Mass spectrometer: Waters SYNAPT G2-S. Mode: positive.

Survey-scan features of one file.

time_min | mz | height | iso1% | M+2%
2.03 | 191.0477 | 1.2e3 | - | -
2.03 | 239.0497 | 1.2e3 | - | -
2.03 | 614.3725 | 1.1e3 | - | -
2.03 | 672.0778 | 1.0e3 | - | -
2.03 | 266.5599 | 1.0e3 | - | -
2.03 | 692.1606 | 9.9e2 | - | -
2.03 | 724.0269 | 9.8e2 | - | -
2.03 | 362.0453 | 9.8e2 | - | -
2.03 | 452.1862 | 9.3e2 | - | -
2.03 | 275.1743 | 9.3e2 | - | -
2.03 | 127.1229 | 9.2e2 | - | -
2.03 | 247.0545 | 9.2e2 | - | -
2.03 | 278.5718 | 9.0e2 | - | -
2.03 | 302.5254 | 8.9e2 | - | -
2.03 | 346.0406 | 8.9e2 | - | -
2.03 | 430.0723 | 8.6e2 | - | -
2.03 | 712.0355 | 7.1e2 | - | -
2.03 | 165.0647 | 7.0e2 | - | -
2.09 | 344.1454 | 6.9e3 | - | -
2.09 | 173.1284 | 6.7e3 | 12 | -
2.09 | 232.1541 | 5.8e3 | - | -
2.09 | 402.1250 | 5.1e3 | 22 | -
2.09 | 292.2015 | 3.3e3 | - | -
2.09 | 317.0511 | 1.4e3 | - | -
2.09 | 332.1081 | 1.4e3 | - | -
2.09 | 260.0751 | 1.3e3 | - | -
2.09 | 710.0353 | 1.3e3 | - | -
2.09 | 336.0397 | 1.2e3 | - | -
2.09 | 362.0064 | 1.1e3 | - | -
2.09 | 503.2558 | 1.0e3 | - | -
2.09 | 144.0658 | 5.4e2 | - | -
2.17 | 477.0704 | 2.8e3 | - | -
2.17 | 132.1019 | 1.6e3 | - | -
2.17 | 294.1536 | 1.5e3 | - | -
2.17 | 204.0565 | 1.0e3 | - | -
2.17 | 244.0772 | 8.7e2 | - | -
2.17 | 723.0684 | 7.7e2 | - | -
2.17 | 143.0319 | 5.8e2 | - | -
2.23 | 316.1360 | 8.0e3 | 17 | -
2.23 | 280.0923 | 6.0e3 | - | -
2.23 | 230.1386 | 5.5e3 | - | -
2.23 | 159.1127 | 5.1e3 | - | -
2.23 | 347.0908 | 2.1e3 | - | -
2.23 | 842.2559 | 2.1e3 | 52 | -
2.23 | 296.0640 | 2.0e3 | - | -
2.23 | 122.0238 | 1.9e3 | - | -
2.23 | 389.0698 | 1.4e3 | - | -
2.23 | 630.0736 | 1.2e3 | - | -
2.23 | 398.0750 | 1.1e3 | - | -
2.23 | 113.1075 | 9.0e2 | - | -
2.23 | 284.0990 | 8.4e2 | - | -
2.23 | 839.2424 | 7.2e2 | - | -
2.23 | 173.0804 | 7.2e2 | - | -
2.31 | 455.0883 | 6.2e3 | - | -
2.31 | 757.1980 | 1.9e3 | 38 | -
2.31 | 188.0708 | 1.8e3 | - | -
2.31 | 841.1541 | 1.7e3 | 29 | -
2.31 | 159.0654 | 1.7e3 | - | -
2.31 | 136.9313 | 1.2e3 | - | -
2.31 | 163.0609 | 1.2e3 | - | -
2.31 | 149.0220 | 9.5e2 | - | -
2.31 | 382.0836 | 8.7e2 | - | -
2.31 | 233.1566 | 7.7e2 | - | -
2.31 | 167.9169 | 7.2e2 | - | -
2.31 | 195.9116 | 6.9e2 | - | -
2.31 | 352.0854 | 6.2e2 | - | -
2.37 | 390.0942 | 4.8e3 | 43 | -
2.37 | 154.0496 | 3.4e3 | - | -
2.37 | 819.1714 | 3.0e3 | 33 | -
2.37 | 305.5768 | 2.4e3 | - | -
2.37 | 314.5816 | 2.2e3 | - | -
2.37 | 361.0920 | 2.2e3 | 34 | -
2.37 | 167.1180 | 2.1e3 | - | -
2.37 | 281.5667 | 1.9e3 | 49 | -
2.37 | 535.1864 | 1.5e3 | - | -
2.37 | 332.5822 | 1.2e3 | - | -
2.37 | 127.0387 | 1.1e3 | - | -
2.37 | 169.9858 | 1.1e3 | - | -
2.37 | 386.0974 | 1.1e3 | - | -
2.37 | 361.0401 | 1.0e3 | - | -
2.37 | 341.5888 | 8.4e2 | - | -
2.37 | 193.9297 | 8.4e2 | - | -
2.37 | 337.5744 | 8.2e2 | - | -
2.37 | 508.0058 | 7.4e2 | - | -
2.37 | 164.9302 | 7.0e2 | - | -
2.37 | 338.1169 | 6.7e2 | - | -
2.37 | 177.1007 | 4.8e2 | - | -
2.37 | 162.0764 | 4.6e2 | - | -
2.45 | 223.1075 | 5.1e3 | 13 | -
2.45 | 245.1605 | 2.9e3 | - | -
2.45 | 813.1565 | 2.8e3 | 33 | -
2.45 | 388.1093 | 2.7e3 | - | -
2.45 | 828.1200 | 2.4e3 | 61 | -
2.45 | 835.1406 | 1.5e3 | - | -
2.45 | 308.5717 | 1.5e3 | - | -
2.45 | 436.1294 | 1.0e3 | - | -
2.45 | 257.1469 | 9.7e2 | - | -
2.45 | 313.0841 | 9.5e2 | - | -
2.45 | 110.0607 | 7.6e2 | - | -
2.45 | 497.1244 | 7.5e2 | - | -
